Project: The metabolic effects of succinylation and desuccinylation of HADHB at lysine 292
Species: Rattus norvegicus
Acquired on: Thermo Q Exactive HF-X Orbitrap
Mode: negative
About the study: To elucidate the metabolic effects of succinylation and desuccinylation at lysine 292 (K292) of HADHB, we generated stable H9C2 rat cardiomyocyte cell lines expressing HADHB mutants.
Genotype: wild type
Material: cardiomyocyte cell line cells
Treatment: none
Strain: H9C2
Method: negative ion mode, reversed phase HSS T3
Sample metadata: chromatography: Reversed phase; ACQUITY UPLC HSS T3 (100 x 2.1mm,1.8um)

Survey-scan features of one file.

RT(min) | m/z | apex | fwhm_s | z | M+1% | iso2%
6.31 | 87.044 | 4.0e6 | 6 | - | - | -
6.31 | 716.525 | 2.2e6 | 31 | - | - | -
6.31 | 144.116 | 1.4e6 | 8 | - | - | -
6.31 | 572.300 | 1.3e6 | 14 | - | - | -
6.31 | 762.515 | 9.0e5 | 9 | - | - | -
6.31 | 467.064 | 8.3e5 | 8 | - | - | -
6.31 | 253.217 | 7.5e5 | 8 | - | - | -
6.31 | 374.045 | 7.5e5 | 8 | - | - | -
6.31 | 190.948 | 6.7e5 | 5 | - | - | -
6.31 | 435.000 | 5.5e5 | 4 | - | - | -
6.31 | 147.029 | 4.9e5 | 3 | - | - | -
6.33 | 597.305 | 5.6e6 | 34 | - | - | -
6.33 | 763.592 | 4.7e6 | 32 | - | - | -
6.33 | 465.317 | 2.4e6 | 22 | - | - | -
6.33 | 700.531 | 2.4e6 | 17 | - | - | -
6.33 | 843.592 | 1.5e6 | 23 | - | - | -
6.33 | 511.295 | 9.4e5 | 8 | - | - | -
6.33 | 269.139 | 9.1e5 | 4 | - | - | -
6.34 | 243.195 | 2.2e6 | 8 | - | - | -
6.34 | 375.023 | 2.0e6 | 10 | - | - | -
6.34 | 572.293 | 1.4e6 | 14 | - | - | -
6.34 | 745.502 | 1.2e6 | 20 | - | - | -
6.34 | 247.097 | 1.1e6 | 5 | - | - | -
6.34 | 821.608 | 9.0e5 | 11 | - | - | -
6.34 | 802.591 | 8.9e5 | 14 | - | - | -
6.34 | 265.109 | 5.8e5 | 3 | - | - | -
6.35 | 465.168 | 4.0e6 | 6 | 1 | 24 | 40
6.35 | 764.537 | 3.9e6 | 31 | 1 | 54 | -
6.35 | 343.212 | 3.4e6 | 13 | - | - | -
6.35 | 424.247 | 2.5e6 | 5 | - | - | -
6.35 | 429.191 | 2.4e6 | 5 | - | - | -
6.35 | 205.047 | 2.3e6 | 4 | - | - | -
6.35 | 219.102 | 2.3e6 | 7 | - | - | -
6.35 | 687.544 | 2.0e6 | 31 | - | - | -
6.35 | 310.282 | 1.1e6 | 25 | - | - | -
6.35 | 721.503 | 1.0e6 | 17 | - | - | -
6.35 | 759.562 | 1.0e6 | 11 | - | - | -
6.35 | 727.543 | 7.7e5 | 6 | - | - | -
6.35 | 90.955 | 6.2e5 | 8 | - | - | -
6.35 | 102.027 | 4.6e5 | 3 | - | - | -
6.37 | 792.571 | 5.5e6 | 30 | 1 | 49 | -
6.37 | 413.229 | 4.7e6 | 19 | 1 | 20 | -
6.37 | 791.561 | 4.4e6 | 30 | - | - | -
6.37 | 217.086 | 2.5e6 | 5 | - | - | -
6.37 | 866.594 | 2.2e6 | 31 | - | - | -
6.37 | 830.593 | 1.6e6 | 9 | - | - | -
6.37 | 281.196 | 1.1e6 | 4 | - | - | -
6.37 | 864.571 | 1.0e6 | 17 | - | - | -
6.37 | 181.122 | 9.1e5 | 16 | - | - | -
6.37 | 544.265 | 8.7e5 | 17 | - | - | -
6.37 | 315.136 | 8.3e5 | 10 | - | - | -
6.38 | 452.276 | 4.3e6 | 7 | 1 | 33 | -
6.38 | 846.623 | 3.6e6 | 16 | - | - | -
6.38 | 842.595 | 2.9e6 | 30 | - | - | -
6.38 | 435.250 | 2.7e6 | 28 | - | - | -
6.38 | 804.572 | 2.6e6 | 23 | - | - | -
6.38 | 193.123 | 2.2e6 | 7 | - | - | -
6.38 | 885.550 | 2.2e6 | 46 | 1 | 44 | -
6.38 | 869.601 | 1.7e6 | 15 | - | - | -
6.38 | 101.060 | 1.6e6 | 10 | - | - | -
6.38 | 269.176 | 1.2e6 | 29 | - | - | -
6.38 | 205.123 | 1.1e6 | 11 | - | - | -
6.38 | 357.013 | 1.0e6 | 9 | - | - | -
6.39 | 242.144 | 5.3e6 | 5 | - | - | -
6.39 | 766.543 | 3.9e6 | 15 | - | - | -
6.39 | 220.163 | 3.9e6 | 5 | - | - | -
6.39 | 201.148 | 3.2e6 | 8 | - | - | -
6.39 | 700.523 | 2.5e6 | 8 | 1 | 45 | -
6.39 | 550.313 | 1.8e6 | 7 | - | - | -
6.39 | 105.018 | 1.4e6 | 40 | - | - | -
6.39 | 788.535 | 1.4e6 | 31 | - | - | -
6.39 | 832.601 | 1.3e6 | 22 | - | - | -
6.39 | 115.002 | 1.2e6 | 16 | - | - | -
6.39 | 834.525 | 1.1e6 | 12 | - | - | -
6.39 | 779.568 | 1.1e6 | 14 | - | - | -
6.39 | 725.535 | 1.0e6 | 8 | - | - | -
6.39 | 318.273 | 1.0e6 | 3 | - | - | -
6.39 | 171.027 | 9.1e5 | 3 | - | - | -
6.39 | 84.620 | 7.1e5 | 24 | - | - | -
6.40 | 112.051 | 5.6e6 | 338 | - | - | -
6.40 | 883.531 | 4.7e6 | 33 | 1 | 54 | -
6.40 | 271.190 | 4.0e6 | 6 | - | - | -
6.40 | 217.143 | 3.4e6 | 5 | - | - | -
6.40 | 293.197 | 3.3e6 | 8 | - | - | -
6.40 | 179.107 | 2.7e6 | 5 | - | - | -
6.40 | 744.553 | 2.6e6 | 30 | - | - | -
6.40 | 227.201 | 2.4e6 | 6 | - | - | -
6.40 | 233.117 | 2.3e6 | 7 | - | - | -
6.40 | 159.135 | 2.2e6 | 5 | - | - | -
6.40 | 575.347 | 2.2e6 | 4 | - | - | -
6.40 | 453.010 | 1.4e6 | 12 | - | - | -
6.40 | 858.517 | 1.1e6 | 23 | - | - | -
6.40 | 638.144 | 1.1e6 | 7 | - | - | -
6.40 | 819.513 | 1.1e6 | 20 | - | - | -
6.40 | 295.263 | 9.3e5 | 10 | - | - | -
6.40 | 674.508 | 8.3e5 | 7 | - | - | -
6.41 | 840.577 | 4.4e6 | 30 | 1 | 48 | -
6.41 | 571.326 | 4.1e6 | 4 | - | - | -
6.41 | 817.578 | 3.1e6 | 30 | - | - | -
6.41 | 248.080 | 2.8e6 | 43 | - | - | -
